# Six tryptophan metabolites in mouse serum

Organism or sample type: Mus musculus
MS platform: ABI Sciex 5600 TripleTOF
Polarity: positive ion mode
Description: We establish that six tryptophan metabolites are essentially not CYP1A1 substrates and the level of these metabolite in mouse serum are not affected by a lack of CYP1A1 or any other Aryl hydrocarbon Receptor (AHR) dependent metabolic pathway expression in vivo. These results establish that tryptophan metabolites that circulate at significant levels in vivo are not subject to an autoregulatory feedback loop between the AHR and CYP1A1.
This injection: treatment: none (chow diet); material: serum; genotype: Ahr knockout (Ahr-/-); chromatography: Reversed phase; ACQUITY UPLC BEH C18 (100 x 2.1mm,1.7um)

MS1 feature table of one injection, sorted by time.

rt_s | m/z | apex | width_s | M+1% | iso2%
852 | 791.559 | 2.2e3 | 26 | - | -
852 | 676.418 | 2.1e3 | 23 | - | -
852 | 835.665 | 1.7e3 | 18 | - | -
855 | 546.355 | 5.9e5 | 10 | 26 | 4
855 | 568.337 | 5.6e4 | 8 | 33 | -
857 | 454.292 | 4.2e4 | 8 | 21 | -
857 | 909.664 | 3.1e3 | 31 | - | -
860 | 496.339 | 2.3e6 | 10 | 30 | 6
860 | 991.670 | 1.6e6 | 8 | - | -
860 | 518.321 | 8.2e4 | 10 | 28 | -
860 | 494.765 | 1.1e4 | 10 | - | -
860 | 502.806 | 7.0e3 | 13 | - | -
860 | 478.329 | 5.6e3 | 16 | 23 | -
860 | 503.813 | 4.4e3 | 13 | - | -
860 | 297.147 | 3.2e3 | 23 | - | -
863 | 522.354 | 1.2e5 | 10 | - | -
863 | 525.300 | 1.0e4 | 16 | - | -
863 | 562.833 | 6.8e3 | 16 | - | -
863 | 267.648 | 3.6e3 | 13 | - | -
863 | 768.554 | 2.0e3 | 36 | - | -
863 | 838.632 | 1.9e3 | 26 | - | -
863 | 594.374 | 1.8e3 | 39 | - | -
865 | 815.628 | 5.1e3 | 13 | - | -
868 | 828.549 | 1.7e4 | 10 | - | -
868 | 757.553 | 2.6e3 | 13 | - | -
870 | 546.353 | 2.6e4 | 13 | 31 | -
870 | 568.337 | 3.3e3 | 10 | - | -
875 | 522.354 | 1.1e6 | 10 | 41 | 9
875 | 544.337 | 9.5e4 | 10 | 29 | -
875 | 480.307 | 3.1e4 | 10 | - | -
875 | 540.365 | 9.4e3 | 13 | - | -
875 | 289.642 | 8.3e3 | 10 | - | -
875 | 447.310 | 5.0e3 | 16 | - | -
875 | 812.489 | 4.4e3 | 13 | - | -
875 | 280.655 | 4.2e3 | 16 | - | -
875 | 290.640 | 4.1e3 | 10 | - | -
875 | 528.985 | 3.8e3 | 10 | - | -
875 | 590.517 | 3.2e3 | 10 | - | -
875 | 529.999 | 3.2e3 | 13 | - | -
875 | 469.185 | 3.0e3 | 16 | - | -
878 | 805.012 | 4.0e3 | 13 | - | -
878 | 730.542 | 1.7e3 | 21 | - | -
878 | 435.308 | 1.6e3 | 36 | - | -
878 | 785.580 | 1.4e3 | 26 | - | -
881 | 482.359 | 4.1e4 | 8 | 35 | -
881 | 572.370 | 6.5e3 | 8 | - | -
881 | 778.536 | 3.9e3 | 16 | - | -
881 | 769.558 | 3.1e3 | 16 | - | -
881 | 812.537 | 2.3e3 | 21 | - | -
881 | 352.290 | 2.1e3 | 28 | - | -
881 | 711.270 | 1.9e3 | 16 | - | -
881 | 774.563 | 1.8e3 | 34 | - | -
881 | 329.265 | 1.5e3 | 10 | - | -
883 | 343.286 | 1.9e4 | 34 | 43 | -
883 | 725.554 | 8.6e3 | 34 | 48 | 15
883 | 814.632 | 7.0e3 | 10 | - | -
883 | 504.342 | 5.1e3 | 13 | - | -
883 | 608.463 | 3.6e3 | 23 | 41 | -
883 | 902.537 | 2.0e3 | 28 | 44 | -
883 | 371.264 | 1.4e3 | 39 | - | -
886 | 703.573 | 5.8e4 | 47 | 40 | 10
886 | 828.549 | 1.5e4 | 47 | - | -
886 | 733.555 | 4.7e3 | 70 | 36 | -
888 | 400.764 | 1.9e3 | 41 | - | -
891 | 284.294 | 2.7e3 | 18 | - | -
891 | 675.540 | 2.4e3 | 31 | - | -
894 | 570.352 | 6.0e3 | 8 | - | -
896 | 548.370 | 5.5e4 | 8 | 28 | 5
896 | 723.427 | 4.5e3 | 8 | - | -
896 | 464.313 | 3.6e3 | 10 | - | -
899 | 510.355 | 1.3e5 | 10 | 23 | 4
899 | 508.375 | 1.7e4 | 10 | 29 | -
899 | 532.337 | 1.6e4 | 10 | 24 | 4
899 | 468.309 | 2.4e3 | 13 | - | -
899 | 530.357 | 2.2e3 | 10 | - | -
899 | 594.375 | 1.4e3 | 8 | 51 | -
901 | 590.381 | 7.5e3 | 8 | 34 | -
901 | 764.520 | 5.7e3 | 73 | 52 | -
904 | 385.334 | 1.4e3 | 83 | - | -
907 | 732.551 | 8.3e3 | 70 | - | -
907 | 810.595 | 6.9e3 | 70 | 47 | -
907 | 423.253 | 2.2e3 | 26 | 28 | 34
907 | 754.535 | 1.9e3 | 67 | - | -
909 | 830.564 | 6.8e3 | 73 | 50 | -
914 | 536.370 | 1.0e4 | 13 | 30 | -
917 | 789.618 | 3.2e4 | 70 | - | -
917 | 666.433 | 4.4e3 | 8 | - | -
922 | 802.534 | 8.5e3 | 49 | - | -
927 | 524.370 | 3.1e5 | 10 | 38 | 4
927 | 546.352 | 2.9e4 | 10 | 26 | 5
927 | 482.324 | 5.9e3 | 10 | 28 | -
927 | 290.649 | 2.0e3 | 8 | - | -
927 | 311.161 | 1.8e3 | 10 | - | -
927 | 281.663 | 1.7e3 | 8 | - | -
930 | 787.666 | 3.8e3 | 75 | - | -
930 | 812.607 | 2.7e3 | 70 | - | -
930 | 835.663 | 2.5e3 | 73 | - | -
930 | 719.567 | 2.5e3 | 39 | - | -
930 | 760.581 | 2.0e3 | 10 | - | -
930 | 768.556 | 2.0e3 | 10 | - | -
930 | 791.624 | 1.9e3 | 75 | - | -
930 | 795.569 | 1.8e3 | 28 | - | -
930 | 869.539 | 1.8e3 | 13 | 76 | -
930 | 836.611 | 1.7e3 | 13 | 34 | -
930 | 826.580 | 1.7e3 | 18 | - | -
930 | 687.549 | 1.5e3 | 13 | - | -
930 | 622.407 | 1.4e3 | 10 | - | -
930 | 773.551 | 1.4e3 | 21 | - | -
932 | 790.561 | 3.3e3 | 54 | - | -
932 | 398.842 | 2.7e3 | 78 | - | -
932 | 772.553 | 1.6e3 | 31 | - | -
935 | 780.552 | 5.8e4 | 49 | 42 | -
940 | 791.562 | 1.5e3 | 52 | - | -
943 | 429.319 | 2.0e3 | 13 | - | -
943 | 385.293 | 2.0e3 | 10 | 23 | -
951 | 546.354 | 9.6e4 | 10 | 26 | 5
951 | 482.324 | 3.6e4 | 10 | 29 | -
951 | 552.330 | 1.6e4 | 8 | - | -
951 | 522.708 | 6.7e3 | 8 | - | -
951 | 504.308 | 2.0e3 | 13 | - | -
953 | 524.371 | 1.0e6 | 10 | - | -
953 | 525.374 | 8.0e5 | 8 | 11 | 1
953 | 592.659 | 6.7e3 | 13 | - | -
953 | 290.651 | 6.2e3 | 10 | 42 | -
953 | 311.163 | 4.2e3 | 13 | 29 | -
953 | 281.664 | 4.1e3 | 13 | - | -
953 | 506.361 | 2.9e3 | 16 | 34 | -
953 | 758.561 | 2.6e3 | 13 | - | -
953 | 888.554 | 1.6e3 | 18 | - | -
956 | 863.410 | 2.1e3 | 21 | - | -
956 | 646.278 | 2.1e3 | 13 | - | -
956 | 768.576 | 2.0e3 | 16 | - | -
956 | 764.607 | 1.6e3 | 18 | - | -
956 | 824.563 | 1.6e3 | 10 | 28 | -
956 | 878.538 | 1.5e3 | 18 | - | -
958 | 814.630 | 4.2e3 | 23 | - | -
958 | 803.537 | 4.1e3 | 34 | - | -
958 | 385.335 | 1.9e3 | 83 | - | -
958 | 816.582 | 1.7e3 | 21 | - | -
958 | 418.740 | 1.4e3 | 47 | - | -
966 | 792.568 | 2.5e3 | 67 | - | -
969 | 303.232 | 1.3e4 | 8 | 24 | -
971 | 550.386 | 5.0e4 | 10 | 26 | 5
971 | 572.367 | 5.7e3 | 10 | 29 | -
974 | 398.340 | 4.3e3 | 83 | 19 | -
976 | 311.294 | 1.6e3 | 26 | 25 | -
982 | 279.232 | 3.8e4 | 10 | 22 | -
982 | 335.152 | 3.0e3 | 10 | - | -
982 | 826.536 | 2.7e3 | 34 | - | -
982 | 794.567 | 2.4e3 | 75 | - | -
984 | 689.557 | 8.8e3 | 36 | 43 | 11
984 | 466.329 | 3.6e3 | 10 | - | -
984 | 552.400 | 2.9e3 | 10 | - | -
984 | 383.367 | 2.4e3 | 78 | 36 | -
984 | 711.540 | 1.5e3 | 31 | 60 | -
989 | 336.278 | 3.5e3 | 39 | 49 | -
989 | 429.372 | 2.6e3 | 85 | - | -
992 | 510.391 | 6.6e3 | 10 | 29 | -
992 | 468.344 | 2.3e3 | 10 | - | -
992 | 407.345 | 2.0e3 | 67 | 26 | -
997 | 650.438 | 6.6e3 | 10 | 36 | 9
997 | 377.266 | 2.7e3 | 10 | - | -
997 | 538.385 | 2.5e3 | 18 | - | -
997 | 337.275 | 2.1e3 | 13 | - | -
1000 | 355.284 | 7.0e3 | 10 | 21 | -
1005 | 229.215 | 1.9e3 | 10 | - | -
1005 | 816.570 | 1.4e3 | 49 | - | -
1008 | 788.614 | 5.7e4 | 142 | - | -
1008 | 814.683 | 1.1e4 | 96 | - | -
1008 | 367.188 | 6.0e3 | 10 | 22 | 43
1008 | 766.571 | 4.0e3 | 111 | 49 | -
1008 | 771.573 | 3.4e3 | 96 | 30 | -
1008 | 835.663 | 2.7e3 | 60 | - | -
1008 | 792.578 | 2.6e3 | 47 | - | -
1010 | 443.334 | 5.6e3 | 21 | 25 | -
1010 | 487.359 | 2.0e3 | 21 | 30 | -
1010 | 853.552 | 1.5e3 | 49 | - | -
1015 | 680.485 | 3.5e3 | 10 | 36 | -
1021 | 538.386 | 2.5e4 | 10 | 30 | -
1021 | 399.308 | 3.4e3 | 21 | - | -
1021 | 560.368 | 2.4e3 | 8 | - | -
1021 | 317.247 | 1.5e3 | 8 | - | -
1026 | 256.263 | 2.2e3 | 10 | - | -
1031 | 329.247 | 1.6e5 | 10 | - | -
1031 | 330.251 | 6.8e4 | 10 | 7 | -
1031 | 311.236 | 7.7e3 | 10 | 30 | -
1031 | 385.167 | 7.4e3 | 10 | 31 | 49
1031 | 792.572 | 3.6e3 | 52 | - | -
1031 | 731.603 | 2.8e3 | 119 | 65 | -
1031 | 791.561 | 2.4e3 | 39 | - | -
1031 | 754.536 | 2.2e3 | 52 | - | -
1031 | 305.247 | 2.1e3 | 10 | - | -
1031 | 373.211 | 1.9e3 | 13 | - | -
1031 | 755.541 | 1.7e3 | 36 | - | -
1031 | 766.534 | 1.6e3 | 31 | 53 | -
1031 | 836.610 | 1.6e3 | 44 | - | -
1031 | 772.558 | 1.5e3 | 65 | 62 | -
1033 | 338.341 | 1.1e4 | 23 | 28 | 5
1033 | 770.568 | 5.4e3 | 104 | - | -
1033 | 815.632 | 4.3e3 | 111 | - | -
1033 | 852.549 | 2.6e3 | 44 | - | -
1033 | 746.560 | 2.5e3 | 10 | - | -
1033 | 836.663 | 2.3e3 | 21 | - | -
1033 | 816.561 | 1.8e3 | 23 | - | -
1033 | 812.539 | 1.8e3 | 36 | 48 | -
1033 | 800.610 | 1.6e3 | 16 | - | -
1036 | 838.628 | 2.9e3 | 26 | - | -
1039 | 255.232 | 3.1e4 | 10 | 28 | 2
1039 | 237.221 | 2.3e4 | 10 | 17 | -
1039 | 352.177 | 6.3e3 | 8 | 24 | 44
1039 | 744.551 | 5.5e3 | 96 | 45 | -
1039 | 219.210 | 3.9e3 | 8 | - | -
1039 | 311.152 | 3.1e3 | 8 | - | -
1041 | 706.499 | 2.4e3 | 21 | 43 | -
1052 | 576.330 | 6.0e3 | 10 | 36 | -
1052 | 531.273 | 2.9e3 | 16 | 47 | -
1052 | 553.254 | 2.2e3 | 16 | 44 | -
1054 | 819.578 | 1.4e3 | 16 | - | -
1057 | 342.278 | 2.4e3 | 34 | 47 | -
1057 | 792.587 | 2.3e3 | 26 | - | -
1057 | 269.226 | 1.7e3 | 16 | - | -
1059 | 723.539 | 1.8e3 | 31 | 60 | -
1062 | 305.247 | 3.8e4 | 10 | 28 | -
1062 | 701.557 | 1.0e4 | 31 | 41 | -
1062 | 361.167 | 3.6e3 | 10 | - | -
1062 | 287.237 | 3.4e3 | 10 | - | -
1062 | 363.162 | 1.6e3 | 10 | - | -
1065 | 818.581 | 2.7e3 | 44 | - | -
1070 | 679.417 | 1.7e3 | 10 | - | -
1070 | 552.403 | 1.5e3 | 16 | - | -
1075 | 791.525 | 5.3e3 | 13 | - | -
1075 | 812.503 | 3.5e3 | 10 | - | -
1075 | 478.328 | 2.6e3 | 18 | 29 | -
1075 | 431.746 | 2.0e3 | 36 | - | -
1080 | 839.632 | 1.8e3 | 49 | - | -
1080 | 682.364 | 1.4e3 | 10 | - | -
1083 | 807.571 | 6.0e5 | 16 | 26 | -
1083 | 637.302 | 3.0e3 | 10 | - | -
1083 | 659.284 | 2.9e3 | 10 | - | -
1083 | 835.595 | 2.2e3 | 41 | - | -
1083 | 800.577 | 2.0e3 | 39 | - | -
1083 | 876.542 | 1.7e3 | 21 | - | -
1083 | 886.507 | 1.5e3 | 16 | - | -
1085 | 369.351 | 4.3e4 | 49 | 33 | 6
1085 | 832.582 | 3.5e4 | 98 | 47 | -
1085 | 813.682 | 1.9e4 | 16 | - | -
1085 | 804.551 | 1.2e4 | 75 | 63 | -
1085 | 778.534 | 1.2e4 | 21 | 60 | -
1085 | 854.565 | 9.9e3 | 31 | 60 | -
1085 | 790.620 | 7.0e3 | 150 | 22 | -
1085 | 762.599 | 6.0e3 | 28 | 52 | -
1085 | 822.563 | 5.7e3 | 26 | 64 | 23
1085 | 245.226 | 4.3e3 | 13 | - | -
1085 | 844.538 | 3.5e3 | 16 | - | -
1085 | 815.689 | 3.4e3 | 18 | - | -
1085 | 771.606 | 2.1e3 | 34 | - | -
1085 | 896.531 | 2.1e3 | 13 | - | -
1085 | 846.544 | 2.0e3 | 34 | - | -
1085 | 804.997 | 1.5e3 | 44 | - | -
1088 | 806.567 | 5.8e5 | 85 | - | -
1088 | 828.548 | 9.0e4 | 16 | 55 | 19
1088 | 281.248 | 5.7e4 | 13 | 20 | -
1088 | 756.551 | 3.6e4 | 70 | 52 | 16
1088 | 263.237 | 3.1e4 | 13 | 24 | -
1088 | 337.167 | 1.4e4 | 16 | 19 | 40
1088 | 810.591 | 1.0e4 | 34 | 54 | -
1088 | 812.607 | 5.5e3 | 13 | - | -
1088 | 814.630 | 5.3e3 | 96 | - | -
1088 | 826.541 | 4.2e3 | 23 | 48 | -
1088 | 802.536 | 3.1e3 | 23 | - | -
1088 | 792.565 | 2.5e3 | 31 | - | -
1088 | 813.532 | 2.5e3 | 21 | - | -
1088 | 819.582 | 2.4e3 | 13 | - | -
1088 | 836.599 | 2.3e3 | 21 | - | -
1088 | 805.616 | 2.1e3 | 13 | - | -
1088 | 813.622 | 2.1e3 | 21 | - | -
1088 | 445.367 | 1.9e3 | 26 | - | -
1088 | 816.639 | 1.5e3 | 49 | - | -
1090 | 331.262 | 1.6e4 | 10 | - | -
1090 | 786.597 | 3.4e3 | 21 | - | -
1090 | 791.565 | 2.4e3 | 18 | - | -
1090 | 805.013 | 1.7e3 | 21 | - | -
1093 | 767.567 | 1.7e3 | 23 | - | -
1093 | 897.538 | 1.5e3 | 26 | - | -
1096 | 815.808 | 2.9e3 | 21 | - | -
1098 | 791.562 | 3.4e3 | 52 | - | -
1098 | 856.574 | 2.4e3 | 65 | - | -
1098 | 812.535 | 2.3e3 | 26 | - | -
1098 | 745.564 | 1.6e3 | 16 | - | -
1101 | 816.534 | 2.6e3 | 18 | - | -
1101 | 872.559 | 1.9e3 | 31 | - | -
1101 | 772.544 | 1.8e3 | 26 | - | -
1103 | 817.543 | 3.0e3 | 16 | - | -
1103 | 678.472 | 2.7e3 | 10 | - | -
1103 | 731.537 | 1.8e3 | 60 | - | -
1106 | 806.639 | 5.5e3 | 18 | - | -
1106 | 929.474 | 2.6e3 | 21 | - | -
1109 | 792.551 | 2.1e3 | 23 | - | -
1109 | 764.537 | 1.9e3 | 18 | 30 | -
1109 | 888.508 | 1.4e3 | 16 | - | -
1111 | 552.402 | 8.6e3 | 10 | - | -
1111 | 814.801 | 4.4e3 | 73 | - | -
1111 | 804.000 | 2.4e3 | 26 | - | -
1111 | 816.554 | 1.6e3 | 44 | - | -
1111 | 857.581 | 1.5e3 | 34 | - | -
1111 | 433.245 | 1.4e3 | 41 | - | -
1114 | 809.577 | 1.7e4 | 88 | - | -
1114 | 457.348 | 2.2e3 | 28 | - | -
1114 | 848.563 | 2.0e3 | 36 | - | -
1114 | 443.329 | 1.4e3 | 21 | - | -
1116 | 790.558 | 5.8e3 | 73 | - | -
1119 | 774.564 | 4.9e3 | 26 | 44 | -
1119 | 891.815 | 3.8e3 | 62 | - | -
1119 | 823.546 | 2.0e3 | 18 | - | -
1119 | 794.556 | 1.5e3 | 21 | 66 | -
1122 | 478.328 | 3.4e3 | 49 | 43 | -
1122 | 431.748 | 3.3e3 | 54 | 69 | -
1122 | 797.549 | 1.7e3 | 21 | - | -
1122 | 785.580 | 1.6e3 | 41 | - | -
1124 | 733.555 | 2.5e3 | 44 | - | -
1124 | 834.528 | 2.5e3 | 41 | 93 | -
1124 | 798.566 | 1.6e3 | 23 | - | -
1124 | 793.583 | 1.5e3 | 26 | - | -
1127 | 818.563 | 2.3e3 | 41 | - | -
1127 | 432.748 | 2.2e3 | 49 | - | -
1129 | 357.301 | 5.1e3 | 21 | 23 | -
1129 | 792.556 | 2.8e3 | 26 | 50 | -
1129 | 339.287 | 2.0e3 | 10 | - | -
1132 | 834.588 | 5.5e3 | 106 | - | -
1132 | 811.589 | 3.4e3 | 16 | - | -
1132 | 385.168 | 1.8e3 | 60 | - | -
1132 | 379.281 | 1.6e3 | 16 | - | -
1132 | 791.621 | 1.5e3 | 21 | - | -
1132 | 798.554 | 1.5e3 | 39 | - | -
1132 | 835.668 | 1.5e3 | 16 | - | -
1132 | 825.544 | 1.4e3 | 41 | 90 | -
1134 | 764.517 | 2.5e3 | 34 | 76 | -
1134 | 796.542 | 2.4e3 | 49 | - | -
1134 | 414.770 | 1.5e3 | 28 | 60 | -
1134 | 805.003 | 1.5e3 | 26 | - | -
1134 | 896.542 | 1.5e3 | 23 | - | -
1137 | 890.761 | 3.9e3 | 73 | - | -
1137 | 818.575 | 2.8e3 | 23 | - | -
1137 | 864.578 | 1.6e3 | 44 | - | -
1137 | 812.525 | 1.5e3 | 21 | - | -
1137 | 578.412 | 1.4e3 | 18 | - | -
1140 | 782.567 | 3.2e4 | 36 | 56 | 15
1140 | 422.761 | 5.3e3 | 41 | 59 | -
1140 | 829.054 | 2.7e3 | 18 | 39 | -
1140 | 599.501 | 1.6e3 | 26 | - | -
1140 | 840.564 | 1.6e3 | 39 | - | -
1142 | 730.536 | 3.3e3 | 36 | - | -
1142 | 817.562 | 2.5e3 | 26 | 69 | -
1142 | 803.995 | 2.4e3 | 23 | - | -
1142 | 764.528 | 2.2e3 | 34 | - | -
1142 | 812.612 | 1.7e3 | 21 | - | -
1145 | 429.374 | 1.8e3 | 39 | - | -
1145 | 603.293 | 1.4e3 | 23 | - | -
1147 | 802.526 | 1.4e3 | 47 | - | -
1150 | 928.475 | 2.5e3 | 13 | 77 | 32
